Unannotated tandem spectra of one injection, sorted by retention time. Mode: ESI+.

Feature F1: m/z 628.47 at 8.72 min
82.18 = 7
118.10 = 9
129.98 = 6
158.96 = 9
218.92 = 8
226.96 = 9
256.91 = 7
268.16 = 9
301.21 = 7
311.30 = 8
364.11 = 8
377.97 = 9
487.34 = 8
556.86 = 8
563.49 = 8
570.05 = 9
625.43 = 11
626.45 = 11
628.10 = 100
628.28 = 9
628.44 = 78
628.77 = 48

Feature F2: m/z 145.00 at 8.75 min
49.04 = 11
49.60 = 11
50.10 = 15
58.74 = 9
70.82 = 14
74.51 = 13
75.21 = 10
83.82 = 10
85.04 = 11
85.51 = 13
98.78 = 11
103.96 = 81
105.95 = 52
107.71 = 13
115.95 = 11
120.54 = 12
121.97 = 83
122.00 = 11
123.96 = 52
131.96 = 100
131.98 = 13
133.96 = 27

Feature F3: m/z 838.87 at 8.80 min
140.30 = 9
158.97 = 14
183.29 = 10
226.95 = 100
265.96 = 18
356.28 = 8
362.93 = 24
401.93 = 10
430.91 = 47
469.91 = 10
498.90 = 8
537.91 = 8
566.89 = 18
634.87 = 11
640.09 = 8
702.85 = 13
773.20 = 9
832.80 = 8
835.73 = 8
836.57 = 10
838.61 = 8
839.19 = 8

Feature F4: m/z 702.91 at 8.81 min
61.93 = 6
67.13 = 6
109.41 = 6
158.96 = 24
222.70 = 6
226.95 = 100
228.95 = 8
265.96 = 19
294.94 = 10
362.93 = 22
430.91 = 27
432.91 = 8
631.54 = 7
634.89 = 6
667.47 = 9
678.13 = 7
680.48 = 11
681.78 = 7
699.49 = 8
700.57 = 11
701.03 = 6
703.22 = 6

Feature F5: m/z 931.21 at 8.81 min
92.54 = 12
173.01 = 10
185.64 = 11
205.46 = 10
218.91 = 11
226.95 = 28
265.96 = 17
326.95 = 12
362.93 = 20
371.24 = 10
430.92 = 19
844.07 = 16
927.70 = 19
927.99 = 12
928.60 = 10
928.72 = 11
929.41 = 11
929.64 = 13
929.68 = 13
930.99 = 10
931.16 = 100
931.25 = 12

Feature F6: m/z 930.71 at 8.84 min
89.08 = 10
158.78 = 10
158.97 = 14
226.95 = 19
228.97 = 9
265.96 = 17
266.99 = 10
273.07 = 10
294.94 = 10
353.06 = 10
362.93 = 10
387.91 = 9
469.92 = 18
508.93 = 9
531.01 = 10
566.90 = 9
658.44 = 12
861.58 = 10
892.62 = 9
927.71 = 18
928.70 = 19
930.65 = 100

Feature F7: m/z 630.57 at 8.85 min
158.96 = 10
217.07 = 6
226.95 = 46
241.17 = 6
272.06 = 6
280.47 = 5
294.94 = 13
362.93 = 14
430.92 = 11
563.48 = 6
601.76 = 5
627.45 = 14
627.63 = 7
627.76 = 6
628.10 = 56
628.20 = 9
628.24 = 6
628.43 = 100
628.53 = 6
628.77 = 63
628.95 = 10
630.43 = 7

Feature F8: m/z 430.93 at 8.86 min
59.53 = 13
87.16 = 11
128.72 = 13
132.77 = 12
151.52 = 10
158.96 = 34
161.02 = 11
189.05 = 11
189.91 = 11
191.18 = 11
226.95 = 100
228.96 = 11
237.01 = 13
245.12 = 10
255.06 = 14
283.27 = 12
312.00 = 12
363.18 = 13
365.13 = 11
429.32 = 11
431.21 = 10
431.26 = 10

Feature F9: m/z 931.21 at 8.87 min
201.07 = 15
226.95 = 22
265.97 = 29
311.01 = 14
311.93 = 13
327.23 = 14
362.92 = 13
564.23 = 14
566.90 = 14
614.93 = 14
624.84 = 13
673.88 = 14
674.37 = 17
726.81 = 15
729.93 = 14
802.32 = 14
893.61 = 14
913.41 = 16
927.73 = 27
928.71 = 25
929.69 = 15
931.15 = 100

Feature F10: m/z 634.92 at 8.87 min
51.45 = 10
56.62 = 10
57.81 = 12
129.98 = 12
141.06 = 12
153.05 = 12
158.59 = 10
158.97 = 31
165.00 = 11
190.17 = 12
215.11 = 18
224.95 = 16
226.95 = 100
291.11 = 13
311.29 = 13
312.31 = 11
362.92 = 21
365.14 = 12
473.27 = 15
591.36 = 13
631.62 = 12
634.97 = 12

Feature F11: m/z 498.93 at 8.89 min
65.25 = 12
74.52 = 13
90.99 = 12
104.27 = 12
120.92 = 14
129.47 = 11
133.50 = 12
158.96 = 62
197.98 = 11
200.31 = 14
226.84 = 12
226.95 = 100
296.08 = 12
325.20 = 12
340.10 = 11
367.18 = 11
415.05 = 14
430.92 = 15
496.81 = 11
497.26 = 12
497.31 = 11
499.26 = 14

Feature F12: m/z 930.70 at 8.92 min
200.95 = 9
226.95 = 25
228.96 = 8
265.96 = 14
266.01 = 7
289.37 = 7
365.14 = 6
498.90 = 17
566.87 = 6
670.90 = 6
728.81 = 8
926.75 = 7
927.62 = 12
927.69 = 25
927.72 = 12
927.73 = 20
927.79 = 9
928.71 = 12
930.65 = 100
930.86 = 10
931.04 = 11
931.08 = 10

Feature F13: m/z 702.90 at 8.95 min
65.67 = 14
67.59 = 12
77.55 = 13
90.97 = 13
129.99 = 24
132.99 = 23
138.39 = 15
158.24 = 13
158.96 = 49
226.95 = 100
227.03 = 13
235.12 = 14
248.21 = 13
265.97 = 13
359.21 = 16
362.93 = 14
377.38 = 13
385.26 = 12
437.87 = 13
583.49 = 15
617.46 = 12
700.51 = 16

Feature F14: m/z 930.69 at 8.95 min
197.98 = 8
226.95 = 27
227.54 = 8
265.15 = 8
265.96 = 10
267.16 = 9
326.04 = 10
349.25 = 9
360.88 = 7
362.93 = 10
430.91 = 13
659.23 = 7
710.86 = 8
844.61 = 8
893.19 = 9
900.69 = 9
926.66 = 8
927.71 = 32
928.71 = 15
928.74 = 11
929.02 = 9
930.65 = 100

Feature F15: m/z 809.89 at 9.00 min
158.96 = 58
200.96 = 20
226.95 = 90
243.95 = 18
265.96 = 100
283.07 = 18
294.95 = 27
304.98 = 36
333.95 = 30
362.93 = 30
399.07 = 19
401.93 = 43
430.91 = 26
469.92 = 30
537.91 = 21
644.91 = 18
673.90 = 19
772.12 = 18
783.86 = 18
788.86 = 18
807.08 = 22
809.56 = 22

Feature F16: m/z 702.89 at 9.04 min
108.30 = 16
115.58 = 17
121.41 = 13
130.16 = 14
155.94 = 15
158.96 = 60
196.98 = 12
226.95 = 100
242.85 = 13
295.00 = 14
305.09 = 12
361.77 = 16
362.92 = 20
362.95 = 15
374.88 = 13
421.21 = 18
530.46 = 14
539.30 = 13
631.54 = 13
700.52 = 16
702.87 = 14
703.01 = 16

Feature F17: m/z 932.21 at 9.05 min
47.99 = 16
62.50 = 14
129.99 = 13
158.97 = 18
187.15 = 13
218.93 = 13
226.95 = 29
227.96 = 26
265.96 = 25
366.15 = 13
400.30 = 16
429.22 = 13
430.92 = 15
447.90 = 20
505.40 = 14
923.96 = 13
928.71 = 34
929.09 = 16
929.73 = 16
930.66 = 100
932.03 = 15
932.16 = 54

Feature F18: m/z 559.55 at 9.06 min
106.96 = 12
111.35 = 11
129.99 = 14
144.52 = 10
158.96 = 13
182.90 = 12
185.06 = 11
218.08 = 10
221.97 = 10
242.33 = 11
291.88 = 9
306.04 = 11
317.77 = 10
354.11 = 9
359.22 = 14
404.65 = 10
409.14 = 12
433.22 = 9
457.84 = 9
559.37 = 18
559.51 = 100
559.62 = 9

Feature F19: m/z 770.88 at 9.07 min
64.44 = 8
158.97 = 19
193.12 = 8
226.95 = 100
227.96 = 12
243.24 = 8
265.96 = 16
294.94 = 11
320.87 = 8
362.03 = 8
362.92 = 52
430.92 = 39
473.05 = 8
498.90 = 15
500.93 = 11
566.89 = 10
727.56 = 8
766.71 = 8
767.62 = 14
768.53 = 8
769.04 = 8
770.55 = 17

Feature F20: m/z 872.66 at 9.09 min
122.05 = 18
214.13 = 16
226.95 = 99
265.96 = 38
294.94 = 21
331.17 = 16
333.95 = 20
362.93 = 26
401.93 = 22
430.92 = 51
453.87 = 16
469.92 = 19
498.90 = 27
537.90 = 22
559.52 = 20
560.51 = 19
605.90 = 37
853.83 = 16
869.61 = 29
869.67 = 38
870.67 = 18
872.61 = 100

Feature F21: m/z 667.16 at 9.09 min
133.95 = 13
158.97 = 42
216.94 = 13
226.95 = 100
227.95 = 14
265.97 = 27
283.27 = 20
296.99 = 14
297.28 = 13
300.99 = 13
311.30 = 18
362.93 = 17
430.91 = 33
498.88 = 13
603.76 = 18
628.45 = 14
666.79 = 79
666.96 = 14
667.12 = 90
667.22 = 13
667.46 = 67
667.55 = 13

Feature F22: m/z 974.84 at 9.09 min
226.95 = 62
243.21 = 19
265.96 = 27
294.93 = 25
360.45 = 16
362.92 = 74
401.94 = 27
430.91 = 100
469.92 = 20
482.98 = 16
498.90 = 28
566.88 = 37
634.88 = 27
702.85 = 27
702.88 = 22
770.87 = 18
845.83 = 14
904.17 = 18
969.62 = 14
970.68 = 15
971.62 = 14
971.72 = 33

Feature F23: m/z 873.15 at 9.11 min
158.96 = 15
226.95 = 100
227.95 = 21
256.97 = 14
265.96 = 36
270.98 = 13
294.94 = 17
362.93 = 25
401.95 = 17
430.91 = 69
469.92 = 16
537.90 = 12
559.51 = 12
566.89 = 16
579.42 = 12
736.33 = 12
739.14 = 14
740.92 = 12
838.60 = 13
869.10 = 13
870.58 = 13
873.11 = 86

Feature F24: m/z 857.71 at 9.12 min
49.09 = 14
65.47 = 15
156.49 = 14
158.96 = 30
163.54 = 15
198.98 = 14
205.08 = 16
226.95 = 24
244.93 = 14
265.96 = 34
304.97 = 21
338.96 = 14
362.92 = 21
367.07 = 17
376.20 = 15
501.30 = 14
559.53 = 16
568.70 = 16
695.29 = 14
752.89 = 15
856.09 = 16
857.67 = 100

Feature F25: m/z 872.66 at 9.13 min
82.66 = 9
101.15 = 10
158.96 = 10
226.95 = 50
265.97 = 24
294.94 = 10
362.93 = 33
364.93 = 9
401.93 = 10
430.92 = 26
469.92 = 12
486.91 = 9
498.90 = 12
537.92 = 14
566.88 = 12
783.47 = 9
865.74 = 9
869.60 = 9
869.67 = 9
870.34 = 8
870.58 = 13
872.61 = 100

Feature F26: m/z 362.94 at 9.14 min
61.38 = 27
86.94 = 26
90.17 = 29
90.98 = 27
140.04 = 38
143.09 = 25
158.96 = 100
165.07 = 26
191.06 = 25
196.56 = 29
213.02 = 32
226.95 = 31
243.10 = 37
248.15 = 29
279.16 = 27
319.21 = 29
326.21 = 26
328.27 = 29
329.17 = 26
359.57 = 25
363.21 = 47
363.24 = 38

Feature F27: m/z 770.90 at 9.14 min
59.66 = 10
101.10 = 10
140.98 = 8
158.70 = 9
158.96 = 10
226.95 = 100
294.94 = 21
362.93 = 68
363.06 = 10
430.92 = 36
461.39 = 9
471.35 = 9
498.90 = 29
566.90 = 11
677.46 = 11
743.74 = 8
745.51 = 12
767.55 = 12
768.04 = 13
768.56 = 10
770.53 = 10
770.62 = 11

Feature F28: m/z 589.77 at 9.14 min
204.91 = 11
226.96 = 9
247.13 = 10
265.97 = 11
282.98 = 11
379.92 = 11
401.95 = 10
440.94 = 9
451.27 = 9
498.91 = 12
570.06 = 14
574.49 = 9
585.45 = 11
586.43 = 10
587.55 = 25
588.12 = 9
589.40 = 100
589.48 = 16
589.54 = 18
589.74 = 74
589.94 = 10
590.07 = 45

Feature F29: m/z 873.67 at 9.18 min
129.99 = 39
175.80 = 18
226.95 = 80
265.96 = 58
294.94 = 21
362.93 = 22
401.95 = 43
430.91 = 61
437.87 = 20
469.92 = 22
566.90 = 19
605.90 = 16
634.87 = 27
725.55 = 18
770.86 = 23
814.70 = 20
870.66 = 24
871.11 = 37
871.63 = 27
871.69 = 22
872.13 = 26
873.61 = 100

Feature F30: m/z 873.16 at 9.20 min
111.62 = 7
226.95 = 29
230.23 = 5
265.96 = 18
294.94 = 6
326.89 = 6
333.96 = 8
362.92 = 18
401.93 = 9
430.92 = 21
498.88 = 7
559.89 = 7
560.52 = 6
566.88 = 9
605.90 = 11
869.66 = 11
870.68 = 14
871.61 = 10
872.87 = 6
873.00 = 6
873.11 = 100
873.21 = 6

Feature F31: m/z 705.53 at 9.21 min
73.96 = 11
80.36 = 15
108.79 = 11
158.97 = 20
194.41 = 13
226.95 = 100
227.96 = 14
228.95 = 13
265.96 = 17
294.93 = 20
362.93 = 43
363.92 = 17
430.91 = 21
663.46 = 13
675.97 = 11
686.20 = 12
688.71 = 13
702.24 = 13
702.53 = 21
703.50 = 20
704.02 = 15
705.48 = 16

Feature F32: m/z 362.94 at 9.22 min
53.52 = 22
55.04 = 25
90.97 = 16
101.75 = 20
104.73 = 20
111.48 = 21
111.85 = 22
128.67 = 17
129.98 = 30
130.93 = 25
146.33 = 23
158.97 = 73
215.99 = 19
226.95 = 100
235.12 = 23
252.82 = 16
253.12 = 16
317.16 = 18
361.23 = 23
361.36 = 18
362.59 = 23
363.23 = 29

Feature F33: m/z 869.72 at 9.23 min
59.94 = 17
158.97 = 24
226.95 = 69
243.17 = 17
265.96 = 25
326.01 = 17
352.90 = 18
353.05 = 27
362.93 = 30
430.91 = 49
447.33 = 17
557.94 = 19
597.00 = 16
804.63 = 18
849.81 = 17
865.26 = 17
866.56 = 17
866.63 = 26
867.10 = 19
867.67 = 33
868.14 = 22
869.67 = 100

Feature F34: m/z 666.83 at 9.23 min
80.38 = 9
222.96 = 10
226.95 = 26
268.86 = 9
283.26 = 13
287.00 = 8
300.16 = 8
311.29 = 13
362.92 = 8
381.96 = 7
430.91 = 9
566.90 = 7
601.42 = 8
628.10 = 7
651.44 = 8
663.77 = 8
664.47 = 7
666.50 = 7
666.62 = 8
666.79 = 57
666.88 = 7
667.12 = 100

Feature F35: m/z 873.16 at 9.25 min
158.96 = 7
226.95 = 20
265.96 = 21
294.94 = 6
297.91 = 5
362.93 = 12
401.94 = 8
430.91 = 15
498.91 = 7
566.89 = 9
605.90 = 8
634.87 = 6
869.66 = 21
870.40 = 5
870.66 = 12
871.57 = 6
871.60 = 5
872.79 = 6
872.84 = 6
872.88 = 6
873.11 = 100
873.47 = 7

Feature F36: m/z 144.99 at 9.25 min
45.69 = 9
46.57 = 10
57.02 = 13
58.15 = 9
64.25 = 13
69.16 = 13
78.67 = 11
87.75 = 13
93.65 = 11
94.99 = 10
103.56 = 9
103.95 = 69
105.95 = 50
110.64 = 13
121.97 = 71
122.79 = 14
123.97 = 22
124.03 = 9
131.96 = 100
131.99 = 10
133.96 = 53
134.96 = 10

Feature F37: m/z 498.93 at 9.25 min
50.24 = 11
55.90 = 9
81.89 = 9
86.64 = 13
90.98 = 10
121.47 = 11
122.11 = 11
122.55 = 11
129.98 = 11
146.82 = 11
155.76 = 12
158.96 = 56
191.06 = 11
197.99 = 11
221.42 = 9
226.95 = 100
227.96 = 15
255.07 = 10
305.98 = 11
333.21 = 9
362.93 = 11
430.92 = 10

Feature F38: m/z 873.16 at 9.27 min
158.96 = 13
226.96 = 26
265.96 = 16
294.95 = 7
362.93 = 10
401.94 = 5
430.91 = 12
437.19 = 5
498.91 = 6
498.97 = 6
529.89 = 5
601.19 = 5
862.76 = 5
869.66 = 18
869.98 = 5
870.68 = 20
871.57 = 5
871.61 = 8
871.66 = 13
873.00 = 7
873.11 = 100
873.38 = 6

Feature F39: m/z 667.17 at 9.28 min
61.81 = 12
129.99 = 17
158.97 = 30
177.04 = 12
226.53 = 12
226.95 = 84
255.95 = 13
362.92 = 27
375.96 = 12
379.24 = 13
386.93 = 12
430.91 = 14
536.94 = 12
566.91 = 12
651.70 = 15
661.51 = 13
664.14 = 15
665.45 = 12
665.58 = 17
666.80 = 100
667.13 = 91
667.47 = 84

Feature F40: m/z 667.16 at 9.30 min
75.74 = 13
107.96 = 12
158.97 = 29
192.85 = 12
206.03 = 12
216.92 = 19
226.95 = 79
283.26 = 17
311.30 = 27
312.30 = 13
329.25 = 12
362.93 = 18
430.92 = 12
451.29 = 12
661.83 = 12
665.44 = 29
665.49 = 21
665.59 = 18
666.80 = 100
666.95 = 11
667.12 = 90
667.47 = 66

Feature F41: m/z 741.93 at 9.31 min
66.00 = 18
158.97 = 20
226.95 = 89
264.98 = 18
265.96 = 100
266.02 = 20
266.97 = 17
282.96 = 19
319.24 = 21
333.95 = 45
362.93 = 64
401.94 = 49
423.25 = 19
429.29 = 19
430.91 = 25
431.94 = 18
469.93 = 22
682.96 = 19
738.51 = 60
739.04 = 20
741.61 = 22
742.04 = 21

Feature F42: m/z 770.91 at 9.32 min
129.99 = 7
158.97 = 17
198.99 = 9
226.95 = 100
294.94 = 18
304.97 = 7
362.92 = 22
363.93 = 10
401.94 = 9
430.91 = 34
485.11 = 7
498.90 = 20
526.04 = 8
634.88 = 9
638.88 = 9
716.55 = 11
736.01 = 9
760.48 = 8
767.62 = 12
770.54 = 8
770.63 = 23
771.22 = 9

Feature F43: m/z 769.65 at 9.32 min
51.20 = 14
67.82 = 15
72.35 = 14
129.99 = 28
142.94 = 14
158.96 = 33
226.95 = 100
227.03 = 17
243.94 = 15
261.02 = 14
320.86 = 23
359.89 = 16
362.92 = 25
424.15 = 15
430.91 = 24
704.00 = 14
739.51 = 17
744.49 = 16
764.18 = 14
767.53 = 15
768.02 = 14
769.62 = 97

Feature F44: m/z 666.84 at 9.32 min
148.12 = 10
158.96 = 22
171.38 = 9
226.95 = 21
227.96 = 14
283.27 = 15
307.27 = 8
311.29 = 13
362.92 = 23
366.14 = 11
430.91 = 9
444.87 = 9
599.94 = 11
651.71 = 12
651.94 = 9
652.20 = 9
664.38 = 11
664.49 = 13
664.63 = 10
666.48 = 28
666.79 = 75
667.13 = 100

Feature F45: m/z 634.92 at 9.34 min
65.05 = 10
118.97 = 8
120.20 = 9
123.24 = 9
158.96 = 67
186.62 = 9
226.95 = 100
227.96 = 10
265.96 = 14
283.28 = 11
291.87 = 9
304.98 = 10
362.93 = 14
363.00 = 10
430.40 = 11
430.92 = 42
435.83 = 9
491.36 = 9
496.33 = 9
631.69 = 12
633.30 = 14
634.96 = 9

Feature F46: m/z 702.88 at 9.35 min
74.72 = 9
158.96 = 22
197.98 = 16
218.34 = 10
226.95 = 100
265.96 = 16
266.96 = 10
294.94 = 12
362.92 = 39
366.06 = 11
382.69 = 9
401.94 = 20
430.92 = 26
666.79 = 9
699.13 = 9
700.49 = 18
700.56 = 10
701.02 = 15
701.37 = 9
702.49 = 12
703.00 = 14
703.15 = 10

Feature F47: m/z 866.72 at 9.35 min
158.96 = 18
226.95 = 49
252.89 = 13
265.97 = 17
333.96 = 13
362.92 = 43
363.15 = 12
391.02 = 13
391.91 = 22
401.92 = 15
420.87 = 17
420.90 = 15
430.91 = 24
465.19 = 13
547.28 = 16
587.25 = 13
664.89 = 13
802.55 = 16
833.12 = 12
864.15 = 14
866.51 = 13
866.67 = 100

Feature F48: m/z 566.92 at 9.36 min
50.68 = 8
98.33 = 6
129.98 = 7
130.99 = 7
131.62 = 8
149.70 = 7
158.97 = 40
190.76 = 7
208.96 = 6
226.95 = 100
265.96 = 9
294.94 = 20
329.11 = 6
362.92 = 20
363.00 = 7
401.94 = 8
430.25 = 6
430.91 = 12
431.27 = 6
433.25 = 6
505.31 = 7
566.56 = 8

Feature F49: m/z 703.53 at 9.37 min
87.57 = 10
90.98 = 10
158.96 = 70
197.97 = 16
199.97 = 12
226.95 = 100
227.95 = 10
231.54 = 11
265.96 = 13
294.94 = 19
362.93 = 50
365.13 = 26
430.91 = 39
469.92 = 15
477.20 = 10
568.89 = 12
622.38 = 10
639.94 = 10
699.55 = 10
701.48 = 28
701.99 = 21
703.50 = 25

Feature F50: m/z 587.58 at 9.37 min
158.97 = 33
180.00 = 37
181.49 = 39
182.97 = 55
197.97 = 43
220.48 = 33
226.95 = 37
232.90 = 31
242.82 = 31
294.93 = 67
322.56 = 46
351.04 = 36
385.07 = 34
416.97 = 33
455.00 = 50
519.87 = 33
550.41 = 32
584.13 = 33
586.02 = 33
587.42 = 35
587.55 = 100
587.64 = 34

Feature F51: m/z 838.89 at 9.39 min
92.85 = 14
127.10 = 16
131.63 = 15
158.96 = 15
221.70 = 14
226.95 = 100
241.58 = 14
265.96 = 33
265.98 = 13
294.94 = 24
362.93 = 88
384.41 = 15
401.94 = 15
430.91 = 82
430.95 = 20
498.91 = 26
566.88 = 42
702.86 = 23
770.85 = 23
834.58 = 14
838.60 = 14
838.73 = 18

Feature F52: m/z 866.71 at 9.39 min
65.89 = 21
69.30 = 19
158.96 = 24
216.14 = 20
217.09 = 22
218.11 = 20
226.95 = 55
243.94 = 31
260.69 = 19
333.96 = 24
351.04 = 22
353.09 = 24
353.90 = 19
389.01 = 19
488.93 = 22
509.28 = 20
554.87 = 23
590.85 = 19
747.56 = 23
805.06 = 19
864.94 = 20
866.68 = 100

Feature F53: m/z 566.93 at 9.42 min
55.96 = 7
75.00 = 9
113.23 = 7
158.96 = 49
159.98 = 7
164.47 = 7
197.98 = 7
226.49 = 9
226.95 = 100
228.96 = 11
236.62 = 8
237.11 = 8
274.86 = 7
280.30 = 7
294.94 = 23
299.31 = 7
362.93 = 22
363.94 = 10
430.91 = 11
493.01 = 7
531.30 = 7
563.72 = 8

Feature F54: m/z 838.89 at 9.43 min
110.49 = 13
199.60 = 14
226.95 = 100
227.96 = 25
265.96 = 30
266.96 = 12
279.26 = 13
294.94 = 26
336.92 = 11
346.98 = 12
362.93 = 92
363.93 = 13
364.93 = 13
373.94 = 12
430.92 = 71
469.93 = 11
498.90 = 35
566.88 = 26
634.89 = 24
702.87 = 27
758.86 = 13
839.11 = 19

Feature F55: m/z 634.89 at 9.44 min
57.30 = 13
90.98 = 12
129.93 = 14
129.98 = 11
157.99 = 13
158.96 = 50
164.00 = 11
214.32 = 12
225.88 = 17
226.95 = 100
227.97 = 12
243.20 = 11
279.48 = 15
283.28 = 13
296.10 = 11
363.90 = 13
388.25 = 11
440.95 = 11
457.25 = 15
471.35 = 11
615.63 = 12
635.05 = 15

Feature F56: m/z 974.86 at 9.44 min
50.37 = 7
80.08 = 9
156.37 = 9
158.97 = 30
197.98 = 7
207.61 = 7
208.13 = 9
220.58 = 7
226.95 = 100
227.95 = 7
265.97 = 10
285.02 = 7
294.94 = 8
343.98 = 8
362.93 = 23
426.78 = 8
427.44 = 7
430.92 = 28
498.90 = 14
567.91 = 7
971.74 = 9
972.73 = 9

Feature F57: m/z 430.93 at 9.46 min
62.60 = 7
95.00 = 7
114.01 = 9
129.99 = 9
150.88 = 8
158.96 = 49
180.37 = 8
191.07 = 10
203.03 = 7
226.95 = 100
227.00 = 10
227.96 = 7
227.99 = 8
294.98 = 8
302.96 = 9
311.29 = 15
311.33 = 8
365.14 = 7
388.05 = 7
400.84 = 10
431.26 = 8
431.30 = 10

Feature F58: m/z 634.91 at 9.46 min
48.91 = 11
66.25 = 11
90.98 = 11
96.70 = 11
99.62 = 11
126.98 = 10
130.74 = 12
158.72 = 13
158.96 = 55
162.31 = 12
197.58 = 10
226.95 = 100
227.95 = 11
254.03 = 12
338.10 = 12
362.58 = 11
391.21 = 11
439.03 = 10
498.90 = 13
522.34 = 12
589.46 = 13
589.74 = 10

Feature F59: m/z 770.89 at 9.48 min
86.37 = 8
90.98 = 7
95.50 = 7
158.96 = 30
213.06 = 7
222.91 = 7
223.75 = 7
226.95 = 100
352.89 = 7
362.93 = 26
363.24 = 7
430.91 = 8
437.20 = 8
510.37 = 7
515.35 = 8
567.90 = 7
602.94 = 7
744.17 = 7
745.85 = 7
768.00 = 8
768.06 = 7
770.62 = 15

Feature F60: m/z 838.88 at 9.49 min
103.42 = 10
201.23 = 10
226.95 = 100
227.96 = 11
294.94 = 17
353.89 = 10
355.59 = 10
362.92 = 76
364.94 = 12
384.57 = 10
430.92 = 82
458.63 = 11
498.90 = 37
566.89 = 26
567.89 = 10
634.87 = 16
702.84 = 13
703.86 = 11
703.90 = 15
720.16 = 14
770.85 = 14
784.57 = 10

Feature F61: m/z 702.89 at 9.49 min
57.65 = 8
63.26 = 10
65.79 = 9
89.66 = 8
90.98 = 19
106.58 = 9
135.18 = 10
158.96 = 57
194.30 = 8
197.77 = 8
217.09 = 9
226.95 = 100
227.95 = 12
236.99 = 8
264.83 = 10
294.95 = 8
301.21 = 10
312.24 = 8
362.92 = 24
363.21 = 9
516.38 = 10
573.41 = 9

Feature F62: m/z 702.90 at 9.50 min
83.30 = 6
86.28 = 7
91.79 = 7
97.21 = 9
110.65 = 9
113.57 = 6
129.99 = 6
158.96 = 53
180.30 = 7
226.95 = 100
228.96 = 7
252.88 = 6
265.96 = 7
289.91 = 6
291.15 = 7
295.94 = 6
362.92 = 20
365.20 = 6
498.91 = 10
553.87 = 7
570.36 = 7
628.92 = 6

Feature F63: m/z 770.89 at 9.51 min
55.47 = 8
68.09 = 8
86.81 = 10
89.96 = 11
107.47 = 9
129.99 = 15
158.96 = 75
198.13 = 8
200.95 = 9
216.93 = 10
218.92 = 8
226.95 = 100
261.00 = 9
265.97 = 13
268.96 = 8
294.94 = 22
362.93 = 42
372.78 = 8
430.91 = 18
667.44 = 8
744.54 = 10
770.62 = 16

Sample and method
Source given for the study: LapTop
Instrument: maXis
Study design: 47 runs from 96-well plate positions, measured on a maXis instrument.
Data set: LapTop v2
